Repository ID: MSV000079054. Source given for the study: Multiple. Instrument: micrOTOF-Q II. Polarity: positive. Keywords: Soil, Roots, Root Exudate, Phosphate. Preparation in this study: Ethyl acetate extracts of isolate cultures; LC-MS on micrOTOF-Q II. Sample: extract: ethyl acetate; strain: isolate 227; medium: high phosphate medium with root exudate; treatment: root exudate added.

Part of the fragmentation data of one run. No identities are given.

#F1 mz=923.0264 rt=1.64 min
#m/z	Intensity
247.936	16.4
250.913	19.1
321.925	37.7
341.930	22.4
433.946	37.1
554.018	24.6
565.958	37.7
566.955	24.0
657.952	14.7
677.973	62.8
678.965	16.9
725.280	28.4
789.984	100.0
790.989	16.9
923.014	84.6

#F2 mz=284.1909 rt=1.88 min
#m/z	Intensity
123.117	12.5
140.146	9.8
143.095	16.8
145.048	69.3
162.074	9.1
169.104	7.5
187.094	7.9
202.107	100.0
203.107	17.0
224.884	13.5
228.123	14.3
234.905	9.3
243.147	11.4
244.137	6.0
244.934	12.0
245.152	12.7
256.147	15.1
264.928	6.0
267.117	7.9
269.917	7.1
274.133	7.9

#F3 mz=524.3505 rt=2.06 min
#m/z	Intensity
169.134	100.0
170.137	8.2
183.148	6.5
185.170	19.7
197.131	71.8
198.133	8.2
211.149	7.9
211.766	6.3
213.162	37.3
214.164	8.1
215.148	6.2
217.124	6.0
299.110	12.9
304.137	9.8
310.216	29.6
311.214	9.9
312.190	32.2
328.865	6.5
343.061	9.0
345.248	6.7
360.155	10.2
363.802	7.6
373.146	6.0
386.129	6.0
388.676	6.0
413.217	8.7
425.278	7.6
451.707	7.1

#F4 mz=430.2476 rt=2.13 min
#m/z	Intensity
132.105	5.6
144.068	4.8
159.068	21.7
215.137	5.6
216.125	100.0
217.127	22.4
218.134	5.1
242.141	7.9
277.854	7.1
283.099	5.8
285.176	5.5
287.166	4.9
301.156	13.1
303.851	5.3
310.162	13.4
325.222	4.6
328.134	5.1
330.671	6.4
332.028	6.1
343.147	4.9
369.829	5.3
380.669	19.2
381.158	10.4
392.190	7.8
395.694	5.8
408.210	7.8
414.138	6.8
430.242	37.0

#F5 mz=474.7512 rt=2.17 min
#m/z	Intensity
202.107	7.5
216.120	7.5
217.134	6.4
229.155	6.7
256.954	7.6
291.149	6.4
320.129	6.4
347.870	6.4
359.237	9.8
362.745	8.2
370.237	7.0
373.812	6.1
376.235	7.3
376.692	6.9
390.138	6.4
392.720	6.1
401.183	6.7
402.218	6.1
403.175	6.4
403.979	7.3
415.138	7.2
418.138	9.3
420.179	6.7
425.206	10.5
434.317	6.3
463.183	7.6
472.255	100.0
472.758	44.7

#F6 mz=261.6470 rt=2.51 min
#m/z	Intensity
178.893	12.3
235.941	9.6
236.948	9.9
245.069	100.0
246.076	29.3
260.127	8.4

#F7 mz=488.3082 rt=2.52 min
#m/z	Intensity
197.129	7.3
227.141	7.0
285.189	6.8
293.230	7.0
319.242	9.4
320.242	10.0
321.293	6.5
332.865	8.3
334.179	6.7
337.252	25.4
346.242	6.4
387.845	6.8
392.828	13.9
410.835	17.0
412.283	46.4
413.272	100.0
414.272	45.1
415.279	9.1
428.847	10.6
431.287	14.1
448.754	6.5
452.272	12.0
453.259	6.7
468.248	8.2
469.249	7.1
470.291	78.3
471.290	32.1
486.252	36.5

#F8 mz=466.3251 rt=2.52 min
#m/z	Intensity
158.081	8.1
159.111	4.6
185.129	5.3
199.147	6.0
209.135	5.2
211.145	3.9
213.163	6.6
225.167	4.6
227.158	5.4
229.163	4.0
241.167	3.4
243.177	3.6
251.178	3.9
255.184	3.8
265.196	3.2
293.225	6.3
295.235	11.2
309.251	5.4
319.242	38.7
320.245	12.3
330.207	3.4
337.251	85.4
338.256	25.4
355.266	4.1
412.280	100.0
413.288	32.4
414.289	4.8
430.294	8.1

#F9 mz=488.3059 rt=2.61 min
#m/z	Intensity
292.902	4.3
314.856	5.9
316.841	3.4
329.790	4.5
350.884	3.8
367.653	4.5
368.893	8.3
376.806	2.9
383.203	5.8
392.828	10.5
397.126	3.4
410.834	6.1
412.825	5.6
413.256	7.7
414.278	3.6
428.854	12.2
430.858	3.7
431.245	3.8
446.870	3.9
447.030	3.7
447.868	4.5
455.230	3.4
468.880	4.6
470.291	14.2
471.294	5.0
488.300	100.0

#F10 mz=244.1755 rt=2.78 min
#m/z	Intensity
159.071	13.1
160.073	6.6
172.079	8.3
182.915	2.6
194.908	2.6
244.173	100.0

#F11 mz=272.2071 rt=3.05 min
#m/z	Intensity
159.069	32.8
160.073	6.2
172.076	12.3
173.082	4.9
184.076	16.5
185.084	12.1
186.091	8.4
270.187	100.0

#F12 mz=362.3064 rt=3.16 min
#m/z	Intensity
123.117	11.5
128.104	7.6
145.045	10.1
202.107	10.5
234.195	7.6
283.264	75.9
284.266	36.5
284.859	6.5
290.902	6.1
302.198	32.1
312.252	12.2
317.143	15.5
318.142	5.5
320.912	5.2
321.359	8.4
321.885	6.5
323.167	8.4
323.873	6.1
324.214	11.1
329.882	22.0
335.158	22.6
340.320	100.0
340.843	8.2
341.323	25.0
353.160	11.7
354.160	6.7

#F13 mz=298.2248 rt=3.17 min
#m/z	Intensity
118.127	10.5
159.068	100.0
160.073	8.0
172.076	53.2
173.084	10.7
198.093	6.9
214.128	25.1
248.934	10.5
250.934	7.7
282.281	7.2
296.208	18.7

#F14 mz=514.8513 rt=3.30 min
#m/z	Intensity
180.183	7.6
202.110	11.3
322.277	5.3
339.293	13.5
340.292	9.0
360.122	5.1
368.357	7.0
398.119	8.0
406.819	6.4
441.238	14.8
459.248	100.0
460.251	21.1
461.246	5.1
461.894	7.4
472.905	7.6
473.445	8.4
492.267	8.0
514.855	13.3

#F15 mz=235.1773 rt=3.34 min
#m/z	Intensity
179.107	100.0
211.068	5.5
219.135	9.9
229.988	8.2

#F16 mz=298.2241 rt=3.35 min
#m/z	Intensity
159.068	86.2
172.077	67.3
184.074	89.7
185.081	100.0
198.102	43.1
296.237	50.0

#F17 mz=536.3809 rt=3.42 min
#m/z	Intensity
184.074	100.0
185.079	7.7
283.263	4.4
340.319	16.8
477.241	2.5
489.215	2.8
518.361	4.4

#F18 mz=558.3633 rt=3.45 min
#m/z	Intensity
146.982	5.8
353.308	11.3
499.281	100.0
500.285	26.8
501.288	6.4
518.361	3.2

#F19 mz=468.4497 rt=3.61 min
#m/z	Intensity
311.299	51.8
312.301	11.0
328.324	13.6
329.329	4.9
368.355	100.0
369.357	28.3
370.364	2.5
412.376	3.4

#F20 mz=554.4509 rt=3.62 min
#m/z	Intensity
139.067	5.8
283.266	47.8
284.268	7.9
285.273	3.8
291.901	6.0
340.323	100.0
341.325	29.2
342.324	7.3
366.333	4.8
422.392	5.3
473.346	4.4
551.362	24.3
552.360	12.0
552.539	5.9

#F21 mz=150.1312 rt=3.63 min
#m/z	Intensity
120.079	4.7
134.094	10.0
135.104	85.1
136.104	4.0
150.129	100.0

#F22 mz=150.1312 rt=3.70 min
#m/z	Intensity
120.078	2.7
121.083	2.8
134.096	14.2
135.105	60.5
136.108	3.6
150.128	100.0

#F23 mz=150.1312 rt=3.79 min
#m/z	Intensity
134.096	4.3
135.105	55.1
136.107	3.0
150.128	100.0

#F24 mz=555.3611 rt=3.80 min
#m/z	Intensity
211.131	36.3
239.150	7.2
357.185	40.3
358.183	14.8
385.216	24.3
402.327	12.5
405.158	11.0
409.288	100.0
410.295	27.6
441.961	11.0
499.274	10.7
511.173	15.7

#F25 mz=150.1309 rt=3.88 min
#m/z	Intensity
120.076	5.2
121.090	6.6
134.095	7.0
135.104	65.4
136.108	6.9
138.090	3.5
150.128	100.0

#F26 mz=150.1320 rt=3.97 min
#m/z	Intensity
120.080	2.7
134.093	8.8
135.103	67.4
136.108	6.9
150.128	100.0

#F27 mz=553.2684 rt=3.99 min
#m/z	Intensity
405.169	26.0
419.181	100.0
420.190	32.5
551.318	34.4

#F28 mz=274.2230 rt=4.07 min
#m/z	Intensity
229.092	1.9
230.164	1.8
245.186	1.5
258.190	16.8
259.200	11.2
260.196	2.8
261.213	1.7
274.220	100.0

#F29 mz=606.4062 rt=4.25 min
#m/z	Intensity
563.413	50.0
590.480	48.1
604.422	77.8
604.891	100.0

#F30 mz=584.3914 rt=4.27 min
#m/z	Intensity
519.311	100.0
581.353	64.9
582.343	75.4
582.588	80.7

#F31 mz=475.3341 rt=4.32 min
#m/z	Intensity
250.059	16.4
306.128	32.2
307.129	7.1
313.205	3.5
331.214	5.4
347.223	3.2
362.189	100.0
363.195	22.3
365.202	4.1
418.250	20.9
419.253	4.1
420.256	3.3
471.376	4.5
472.272	5.1
472.489	3.3
473.362	3.4
473.509	3.7
475.328	34.4

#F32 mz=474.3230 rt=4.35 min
#m/z	Intensity
250.057	46.5
251.049	47.5
264.198	13.4
306.128	50.1
307.115	51.2
308.107	22.1
327.287	11.7
362.188	95.7
363.173	96.0
364.198	12.4
418.251	34.4
419.231	13.0
420.228	10.7
433.247	11.0
471.363	100.0
472.267	32.8
472.370	43.1
472.472	17.7

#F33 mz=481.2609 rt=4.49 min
#m/z	Intensity
384.731	7.0
439.298	5.6
460.786	8.5
463.306	5.2
478.447	11.6
479.274	100.0

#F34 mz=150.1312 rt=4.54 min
#m/z	Intensity
120.080	2.6
134.094	17.2
135.105	68.1
136.106	12.8
150.129	100.0

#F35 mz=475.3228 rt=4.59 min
#m/z	Intensity
172.112	6.7
284.181	7.6
322.858	9.1
363.175	16.4
437.277	5.6
472.285	7.1
472.485	20.0
472.753	11.1
473.109	7.6
473.348	13.8
473.487	9.8
475.327	100.0

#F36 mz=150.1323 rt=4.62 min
#m/z	Intensity
120.079	3.8
134.095	15.9
135.104	100.0
136.104	6.4

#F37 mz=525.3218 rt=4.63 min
#m/z	Intensity
150.125	16.0
229.155	10.5
247.173	4.7
275.121	28.9
481.282	17.3
522.514	8.4
523.265	12.5
523.348	10.4
525.314	100.0

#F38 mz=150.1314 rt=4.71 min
#m/z	Intensity
120.080	3.3
134.095	13.0
135.104	68.2
136.107	12.3
150.129	100.0

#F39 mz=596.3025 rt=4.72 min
#m/z	Intensity
312.298	0.5
441.223	1.2
497.278	8.5
498.284	2.6
596.294	100.0

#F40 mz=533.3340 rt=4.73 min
#m/z	Intensity
403.197	100.0
458.397	47.3
469.818	69.1
489.299	60.0
529.443	45.4
530.386	47.3

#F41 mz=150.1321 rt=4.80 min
#m/z	Intensity
134.097	10.8
135.106	54.9
136.105	5.2
150.129	100.0

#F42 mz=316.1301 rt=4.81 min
#m/z	Intensity
119.086	5.0
135.079	4.4
154.015	9.0
189.149	4.4
198.092	3.5
217.035	3.1
225.091	2.9
238.128	2.9
258.065	3.0
260.061	80.9
261.064	16.1
262.059	30.4
273.215	5.2
286.215	4.8
300.091	9.3
300.237	17.1
301.240	35.8
302.242	3.8
316.126	100.0

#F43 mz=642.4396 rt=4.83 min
#m/z	Intensity
390.847	23.5
420.252	27.2
603.444	19.1
639.405	100.0
639.953	36.0
640.393	52.2
640.683	32.3

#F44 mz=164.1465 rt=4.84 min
#m/z	Intensity
134.098	9.3
135.104	19.2
148.114	4.6
149.125	10.3
164.146	100.0

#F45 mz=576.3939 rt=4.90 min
#m/z	Intensity
150.126	2.5
382.834	2.6
510.279	2.2
534.369	2.7
535.400	2.8
536.308	2.9
537.290	2.1
537.416	3.7
553.384	2.1
556.595	2.3
573.519	8.9
573.833	3.6
574.544	7.0
576.388	100.0

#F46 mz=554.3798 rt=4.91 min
#m/z	Intensity
150.126	16.3
270.288	6.0
309.287	10.3
414.263	7.9
455.337	10.5
478.259	10.0
483.389	11.7
495.287	9.3
511.456	12.7
513.400	7.7
538.370	6.0
550.643	9.3
551.331	100.0
551.635	9.3
552.335	45.7
552.539	34.0

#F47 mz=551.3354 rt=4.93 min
#m/z	Intensity
150.130	36.1
161.106	37.4
162.108	18.4
164.138	24.0
270.276	82.3
301.142	22.2
413.268	100.0
414.270	56.3
481.278	15.8
495.314	31.0
507.303	64.6
508.318	54.4

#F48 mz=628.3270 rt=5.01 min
#m/z	Intensity
311.297	21.4
312.300	5.3
341.356	12.7
358.363	8.0
401.280	8.9
413.269	8.7
441.224	16.1
442.222	11.2
443.236	8.9
491.341	5.3
497.276	100.0
498.278	42.7
499.293	6.8
587.433	8.0
589.432	6.1
624.644	7.6
625.416	18.0
626.420	10.6
626.588	8.9
628.326	12.5

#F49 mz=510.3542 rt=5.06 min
#m/z	Intensity
209.075	21.4
284.182	14.3
300.882	12.9
382.307	12.9
441.311	13.8
465.356	29.1
466.312	31.9
467.334	20.5
468.345	12.9
469.367	28.1
507.303	100.0
508.299	57.6
508.486	35.2

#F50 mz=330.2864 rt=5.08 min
#m/z	Intensity
245.179	13.3
274.215	15.7
298.220	11.9
300.234	16.0
301.242	16.7
314.247	100.0
315.254	70.7
316.259	26.3
328.157	15.0
328.253	10.6

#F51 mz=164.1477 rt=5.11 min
#m/z	Intensity
134.096	20.4
135.106	22.0
147.087	3.9
149.122	49.0
164.144	100.0
